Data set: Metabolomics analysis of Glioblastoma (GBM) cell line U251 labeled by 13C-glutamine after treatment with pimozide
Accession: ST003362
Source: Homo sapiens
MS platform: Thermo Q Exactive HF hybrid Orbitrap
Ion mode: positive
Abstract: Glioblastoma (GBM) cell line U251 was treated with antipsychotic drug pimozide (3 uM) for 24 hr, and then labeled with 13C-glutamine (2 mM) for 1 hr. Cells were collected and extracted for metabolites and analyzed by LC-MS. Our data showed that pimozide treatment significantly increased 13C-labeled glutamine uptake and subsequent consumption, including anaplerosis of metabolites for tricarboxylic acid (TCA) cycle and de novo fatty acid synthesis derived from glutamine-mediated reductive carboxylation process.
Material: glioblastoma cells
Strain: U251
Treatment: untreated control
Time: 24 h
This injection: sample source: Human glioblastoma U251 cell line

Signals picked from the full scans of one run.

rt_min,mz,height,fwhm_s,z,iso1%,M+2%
4.23,295.286,6.3e5,2,-,-,-
4.24,132.077,5.9e5,18,-,-,-
4.24,130.580,3.6e5,1,-,-,-
4.24,402.357,1.7e5,1,-,-,-
4.24,524.305,3.1e5,3,-,-,-
4.24,247.155,3.9e5,3,-,-,-
4.25,392.227,4.9e5,24,-,-,-
4.25,438.268,4.9e5,3,-,-,-
4.25,172.133,3.5e5,164,-,-,-
4.25,133.099,3.9e5,6,-,-,-
4.25,623.190,3.1e5,4,-,-,-
4.25,310.092,7.2e5,21,-,-,-
4.25,312.099,5.2e5,21,-,-,-
4.25,174.021,4.0e5,2,-,-,-
4.25,139.050,3.2e5,11,-,-,-
4.25,121.039,2.8e5,10,-,-,-
4.26,97.065,4.2e5,4,-,-,-
4.26,145.097,2.3e5,6,-,-,-
4.26,248.148,2.3e5,2,-,-,-
4.26,288.199,2.0e5,2,-,-,-
4.26,404.226,2.0e5,4,-,-,-
4.26,448.253,1.7e5,4,-,-,-
4.26,510.289,1.6e5,1,-,-,-
4.26,314.180,1.6e5,2,-,-,-
4.26,376.232,2.1e5,2,-,-,-
4.26,422.238,1.6e5,2,-,-,-
4.26,362.216,1.7e5,11,-,-,-
4.27,308.082,6.5e5,22,2,48,-
4.27,468.278,2.1e5,4,-,-,-
4.27,135.066,2.6e5,14,-,-,-
4.27,636.141,1.8e5,2,-,-,-
4.27,184.133,1.5e5,1,-,-,-
4.27,184.086,1.5e5,3,-,-,-
4.28,494.295,1.9e5,4,-,-,-
4.28,420.258,1.5e5,4,-,-,-
4.28,657.120,1.5e5,4,-,-,-
4.28,116.143,9.8e5,1,1,5,-
4.28,616.161,2.0e5,6,1,34,-
4.28,260.185,2.8e5,1,-,-,-
4.28,186.034,2.5e5,11,-,-,-
